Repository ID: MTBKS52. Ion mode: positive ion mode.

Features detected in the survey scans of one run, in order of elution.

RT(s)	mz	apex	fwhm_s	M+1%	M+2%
955	656.608	3.4e1	8	-	-
955	570.604	2.5e1	6	-	-
955	383.281	2.2e1	5	-	-
955	654.606	2.1e1	6	-	-
955	443.335	1.6e1	7	-	-
955	519.464	1.4e1	6	-	-
955	486.496	1.2e1	5	-	-
955	567.347	1.1e1	5	-	-
955	140.995	5.0e1	11	-	-
955	551.530	4.7e1	4	-	-
955	607.585	3.4e1	3	-	-
955	482.467	2.6e1	2	-	-
955	587.535	2.6e1	10	-	-
955	686.650	2.5e1	3	-	-
955	556.576	2.5e1	8	-	-
955	145.962	2.1e1	4	-	-
955	265.966	1.9e1	8	-	-
956	602.562	5.1e1	25	-	-
956	676.677	4.6e1	9	-	-
956	577.542	4.4e1	8	-	-
956	601.542	2.7e1	12	-	-
956	671.614	1.6e1	5	-	-
956	102.088	1.5e1	3	-	-
956	282.223	1.2e1	6	-	-
956	627.689	1.2e1	5	-	-
956	512.512	3.9e1	8	-	-
956	113.014	3.2e1	14	-	-
956	243.882	2.9e1	3	-	-
956	612.639	2.5e1	5	-	-
956	535.497	2.1e1	13	-	-
956	621.432	1.8e1	5	-	-
956	493.457	1.2e1	5	-	-
956	466.439	1.1e1	10	-	-
957	581.581	4.2e1	14	-	-
957	413.272	3.6e1	7	-	-
957	633.625	3.1e1	7	-	-
957	625.646	2.5e1	6	-	-
957	541.557	2.2e1	4	-	-
957	215.125	2.1e1	9	-	-
957	533.481	1.9e1	5	-	-
957	740.707	1.4e1	10	-	-
957	662.652	5.2e1	11	-	-
957	146.981	2.9e1	24	-	-
957	539.541	2.8e1	4	-	-
957	611.630	2.7e1	10	-	-
957	103.957	2.3e1	12	-	-
957	436.352	1.9e1	5	-	-
957	717.688	1.8e1	7	-	-
957	689.662	1.5e1	3	-	-
957	703.703	1.3e1	5	-	-
958	615.563	2.7e1	6	-	-
958	537.516	2.5e1	7	-	-
958	226.955	2.4e1	3	-	-
958	470.467	1.6e1	15	-	-
958	492.453	1.1e1	4	-	-
958	650.654	5.4e1	4	-	-
958	553.559	4.4e1	5	-	-
958	522.498	3.7e1	3	-	-
958	670.623	3.2e1	6	-	-
958	589.545	2.9e1	5	-	-
958	561.509	2.5e1	5	-	-
958	145.955	2.3e1	9	-	-
958	165.993	1.4e1	4	-	-
959	600.553	3.4e1	5	-	-
959	652.673	3.4e1	10	-	-
959	584.619	2.9e1	7	-	-
959	563.533	2.8e1	5	-	-
959	525.506	2.6e1	6	-	-
959	471.330	2.6e1	3	-	-
959	716.695	2.2e1	4	-	-
959	383.274	1.7e1	5	-	-
959	105.955	1.5e1	20	-	-
959	602.566	5.3e1	6	-	-
959	664.670	4.9e1	11	52	-
959	644.614	4.9e1	36	-	-
959	406.333	1.9e1	12	-	-
959	544.495	1.9e1	4	-	-
960	588.551	5.1e1	16	-	-
960	624.632	4.5e1	4	-	-
960	140.996	3.9e1	7	-	-
960	485.339	3.0e1	6	-	-
960	699.674	2.0e1	4	-	-
960	640.683	1.9e1	4	-	-
960	518.463	1.6e1	6	-	-
960	497.483	1.5e1	10	-	-
960	284.914	1.5e1	6	-	-
960	355.275	1.3e1	5	-	-
960	250.169	1.2e1	5	-	-
960	560.517	4.2e1	11	-	-
960	607.598	4.2e1	5	-	-
960	656.627	2.8e1	4	-	-
960	617.579	2.8e1	11	-	-
960	659.635	2.6e1	8	-	-
960	701.664	2.5e1	5	-	-
960	511.508	2.4e1	13	-	-
960	484.484	2.3e1	15	-	-
960	482.469	1.6e1	2	-	-
960	730.729	1.6e1	9	-	-
961	539.532	3.6e1	4	-	-
961	668.630	2.9e1	3	-	-
961	583.603	2.9e1	4	-	-
961	496.490	2.8e1	8	-	-
961	541.545	2.5e1	7	-	-
961	158.962	2.4e1	5	-	-
961	732.727	2.4e1	13	-	-
961	487.359	1.5e1	5	-	-
961	217.099	1.3e1	3	-	-
961	486.504	1.3e1	3	-	-
961	112.089	1.1e1	4	-	-
961	646.626	5.5e1	17	-	-
961	593.590	3.9e1	4	-	-
961	140.992	3.7e1	3	-	-
961	690.690	3.4e1	19	-	-
962	591.572	3.4e1	5	-	-
962	637.650	3.0e1	8	-	-
962	675.670	2.2e1	7	-	-
962	398.300	1.9e1	4	-	-
962	456.454	1.4e1	6	-	-
962	399.319	1.3e1	4	-	-
962	186.155	1.3e1	4	-	-
962	565.551	5.2e1	27	-	-
962	534.500	4.2e1	7	-	-
962	413.265	3.5e1	8	-	-
962	480.448	2.1e1	5	-	-
962	601.556	1.9e1	4	-	-
962	514.536	1.9e1	13	-	-
962	518.473	1.8e1	6	-	-
962	182.188	1.6e1	4	-	-
962	928.250	1.4e1	6	-	-
963	522.512	3.7e1	3	-	-
963	551.536	3.4e1	8	-	-
963	600.543	3.3e1	12	-	-
963	927.228	1.9e1	4	-	-
964	638.655	5.2e1	16	-	-
964	548.516	4.9e1	5	-	-
964	674.650	4.2e1	7	-	-
964	605.589	3.7e1	6	-	-
964	635.617	3.1e1	4	-	-
964	645.610	2.6e1	6	-	-
964	471.329	2.3e1	9	-	-
964	521.486	1.6e1	4	-	-
964	641.677	1.6e1	4	-	-
964	579.562	5.4e1	6	-	-
964	678.695	3.9e1	5	-	-
964	692.711	3.3e1	6	-	-
964	684.651	2.6e1	6	-	-
964	643.598	2.2e1	32	-	-
964	129.988	1.7e1	7	-	-
964	770.758	1.2e1	3	-	-
965	584.606	3.1e1	10	32	-
965	689.665	2.7e1	6	-	-
965	677.683	2.3e1	6	-	-
965	614.565	4.5e1	6	45	-
965	666.690	3.9e1	11	-	-
965	649.648	3.6e1	25	-	-
965	628.583	3.4e1	11	-	-
965	537.510	2.9e1	11	-	-
965	546.494	2.8e1	4	-	-
965	498.500	2.7e1	11	52	-
965	625.638	2.6e1	4	-	-
965	612.532	2.5e1	4	-	-
965	383.279	1.5e1	6	-	-
966	524.516	5.3e1	19	-	-
966	522.505	4.4e1	9	-	-
966	690.683	3.4e1	7	-	-
966	702.696	3.0e1	5	-	-
966	680.697	2.9e1	4	-	-
966	555.576	2.8e1	5	-	-
966	625.646	2.7e1	8	-	-
966	544.471	2.1e1	5	-	-
966	587.534	1.9e1	6	-	-
966	657.618	1.9e1	6	-	-
966	545.475	1.4e1	7	-	-
966	124.090	1.1e1	3	-	-
966	157.086	1.0e1	4	-	-
966	607.595	3.8e1	4	-	-
966	619.602	3.1e1	4	-	-
966	569.585	3.1e1	12	-	-
966	623.633	3.1e1	4	-	-
966	637.648	2.9e1	4	-	-
966	572.517	2.8e1	13	-	-
966	726.679	1.8e1	13	-	-
966	513.538	1.3e1	4	-	-
967	526.530	4.3e1	18	-	-
967	563.528	2.9e1	17	-	-
967	539.540	2.9e1	7	-	-
967	468.448	1.4e1	6	-	-
967	641.564	1.3e1	8	-	-
967	110.019	1.2e1	8	-	-
967	621.610	3.4e1	8	-	-
967	698.665	2.3e1	6	-	-
967	186.981	2.1e1	17	-	-
967	215.122	1.9e1	3	-	-
967	717.703	1.6e1	5	-	-
968	548.522	4.8e1	7	-	-
968	510.500	4.3e1	9	-	-
968	567.566	4.2e1	6	-	-
968	265.961	3.4e1	12	-	-
968	700.672	2.8e1	3	-	-
968	101.508	1.3e1	6	-	-
968	141.982	3.6e1	3	-	-
968	575.534	3.3e1	13	-	-
968	633.625	2.8e1	5	-	-
968	586.530	2.4e1	8	-	-
968	718.719	2.4e1	6	-	-
968	720.734	2.0e1	4	-	-
968	481.460	1.0e1	3	-	-
969	616.579	5.0e1	8	-	-
969	676.676	4.1e1	8	-	-
969	647.624	3.4e1	4	-	-
969	273.170	3.1e1	8	-	-
969	496.482	2.8e1	7	-	-
969	670.621	2.6e1	4	-	-
969	494.469	2.5e1	4	-	-
969	103.957	2.5e1	10	-	-
969	654.706	1.6e1	4	-	-
969	480.461	1.3e1	5	-	-
969	259.154	1.1e1	3	-	-
969	624.638	5.6e1	13	-	-
969	243.887	3.1e1	8	-	-
969	397.290	2.7e1	7	-	-
969	689.673	2.0e1	8	-	-
969	655.621	2.0e1	5	-	-
969	675.680	1.7e1	4	-	-
969	531.467	1.3e1	3	-	-
969	727.703	1.1e1	5	-	-
970	624.651	4.6e1	5	-	-
970	609.619	4.0e1	14	-	-
970	556.572	3.5e1	6	-	-
970	607.606	3.3e1	4	-	-
970	665.678	3.3e1	7	-	-
970	611.626	2.8e1	6	-	-
970	182.960	2.7e1	8	-	-
970	338.346	2.6e1	25	-	-
970	542.557	2.6e1	7	-	-
970	615.557	2.3e1	5	-	-
970	657.609	2.3e1	4	-	-
970	573.515	1.9e1	5	-	-
970	591.569	3.8e1	3	-	-
970	537.524	3.5e1	4	-	-
970	692.702	3.3e1	4	-	-
970	140.995	3.1e1	14	-	-
970	661.646	2.9e1	8	-	-
970	673.632	2.5e1	6	-	-
970	677.674	2.3e1	9	-	-
970	533.485	2.0e1	8	-	-
970	547.515	1.5e1	5	-	-
971	662.657	5.3e1	22	-	-
971	632.614	5.2e1	3	60	-
971	146.983	3.6e1	8	-	-
971	715.199	1.4e1	13	-	-
971	557.598	1.1e1	5	-	-
971	602.565	4.3e1	4	-	-
971	574.531	4.1e1	16	-	-
971	635.631	3.0e1	2	-	-
971	647.634	2.7e1	4	-	-
971	535.506	2.0e1	5	-	-
971	217.107	1.9e1	13	-	-
972	686.661	3.1e1	20	-	-
972	656.614	2.9e1	12	-	-
972	693.721	2.2e1	5	-	-
972	588.547	4.5e1	23	-	-
972	546.503	3.0e1	10	-	-
972	675.658	2.8e1	5	-	-
972	587.527	2.6e1	4	-	-
972	645.617	2.5e1	7	-	-
972	141.984	2.5e1	6	-	-
972	601.555	2.0e1	7	-	-
972	742.730	1.4e1	4	-	-
972	486.508	1.3e1	7	-	-
973	413.269	3.5e1	7	-	-
973	526.536	3.3e1	2	-	-
973	546.496	2.9e1	14	-	-
973	544.483	1.8e1	7	-	-
973	651.660	3.3e1	16	-	-
973	129.987	3.3e1	9	-	-
973	182.967	2.6e1	5	-	-
973	716.708	2.5e1	11	-	-
973	158.969	2.4e1	4	-	-
973	468.456	1.4e1	12	-	-
974	602.571	4.8e1	6	-	-
974	577.549	3.8e1	23	-	-
974	595.597	3.6e1	5	-	-
974	226.954	3.3e1	10	-	-
974	558.492	2.6e1	3	-	-
974	640.576	1.8e1	4	-	-
974	731.732	1.7e1	8	-	-
974	707.735	1.7e1	5	-	-
974	548.518	4.1e1	11	-	-
974	591.561	3.5e1	7	-	-
974	537.513	2.8e1	6	-	-
974	639.669	2.5e1	9	-	-
974	685.655	1.4e1	5	-	-
975	614.559	3.8e1	5	-	-
975	628.586	3.0e1	4	-	-
975	663.662	3.0e1	10	-	-
975	496.489	2.3e1	7	-	-
975	716.717	2.2e1	5	-	-
975	182.192	2.1e1	13	-	-
975	170.094	1.1e1	5	-	-
975	495.469	1.1e1	9	-	-
975	660.641	5.2e1	37	-	-
975	498.506	3.0e1	7	-	-
975	730.715	2.9e1	6	-	-
975	681.713	1.8e1	6	-	-
976	610.625	4.9e1	7	64	-
976	674.659	3.8e1	9	-	-
976	673.654	2.1e1	5	-	-
976	103.958	2.1e1	9	-	-
976	598.629	1.8e1	4	-	-
976	927.247	1.5e1	6	-	-
976	542.465	1.5e1	4	-	-
976	617.586	3.3e1	14	-	-
976	427.300	2.5e1	9	-	-
976	145.957	2.0e1	10	-	-
976	651.533	1.3e1	4	-	-
977	146.981	3.7e1	17	-	-
977	549.508	3.3e1	6	-	-
977	603.553	3.2e1	6	-	-
977	397.298	2.0e1	9	-	-
977	720.733	1.8e1	7	-	-
977	509.483	1.8e1	4	-	-
977	705.705	1.6e1	5	-	-
977	746.746	1.5e1	3	56	-
977	112.519	1.4e1	7	-	-
977	646.624	5.0e1	2	-	-
977	534.502	4.9e1	7	-	-
977	658.630	4.1e1	9	-	-
977	574.534	3.8e1	6	-	-
977	623.623	3.3e1	11	-	-
977	649.653	3.2e1	5	-	-
977	656.606	3.2e1	4	67	-
977	642.601	3.0e1	4	-	-
977	677.685	2.8e1	5	-	-
977	629.580	2.6e1	2	-	-
977	689.684	2.2e1	5	-	-
977	549.519	2.2e1	4	-	-
977	684.651	2.1e1	8	-	-
977	471.318	2.0e1	3	-	-
977	136.024	1.7e1	3	-	-
977	671.640	1.2e1	4	-	-
978	678.684	4.4e1	17	-	-
978	609.608	3.3e1	5	-	-
978	551.536	3.2e1	5	-	-
978	572.517	2.7e1	6	-	-
978	338.342	2.6e1	13	-	-
978	511.498	1.9e1	7	-	-
978	223.989	1.5e1	4	-	-
978	630.595	4.9e1	18	-	-
978	623.633	4.3e1	4	-	-
978	567.569	4.2e1	17	-	-
978	593.580	4.2e1	5	-	-
978	619.601	4.0e1	2	-	-
978	621.614	3.7e1	17	-	-
978	586.535	3.1e1	8	-	-
978	539.536	2.8e1	5	-	-
978	102.086	2.1e1	4	-	-
978	693.708	1.8e1	5	-	-
978	728.693	1.5e1	4	-	-
978	515.352	1.5e1	5	-	-
979	616.578	5.1e1	17	-	-
979	664.672	4.8e1	21	-	-
979	579.560	3.5e1	6	-	-
979	672.641	3.3e1	4	-	-
979	651.650	3.2e1	6	-	-
979	704.697	3.1e1	7	-	-
979	535.496	2.2e1	7	-	-
979	139.988	4.9e1	12	-	-
979	652.673	4.4e1	9	-	-
979	637.653	3.8e1	7	-	-
979	690.684	3.8e1	14	-	-
979	534.495	3.3e1	2	-	-
979	537.520	3.1e1	5	-	-
979	555.565	3.1e1	9	-	-
979	575.528	2.7e1	12	-	-
979	514.550	1.8e1	4	-	-
979	243.892	1.6e1	4	-	-
979	733.746	1.6e1	7	-	-
980	562.533	5.6e1	28	-	-
980	676.669	4.8e1	14	-	-
980	482.472	2.4e1	9	-	-
980	661.651	2.4e1	6	-	-
980	498.498	2.3e1	10	-	-
980	506.474	1.7e1	7	-	-
980	701.673	1.5e1	5	-	-
980	526.533	4.2e1	8	-	-
980	614.577	4.1e1	7	-	-
980	603.565	3.1e1	10	-	-
980	545.476	1.9e1	11	-	-
980	712.654	1.9e1	7	-	-
980	655.591	1.8e1	4	-	-
980	544.498	1.7e1	6	-	-
980	393.306	1.7e1	5	-	-
981	658.621	3.9e1	12	-	-
981	579.568	3.8e1	12	-	-
981	577.539	3.4e1	7	-	-
981	569.582	3.3e1	12	-	-
981	229.138	3.3e1	4	-	-
981	624.210	2.6e1	5	-	-
981	615.556	2.6e1	4	-	-
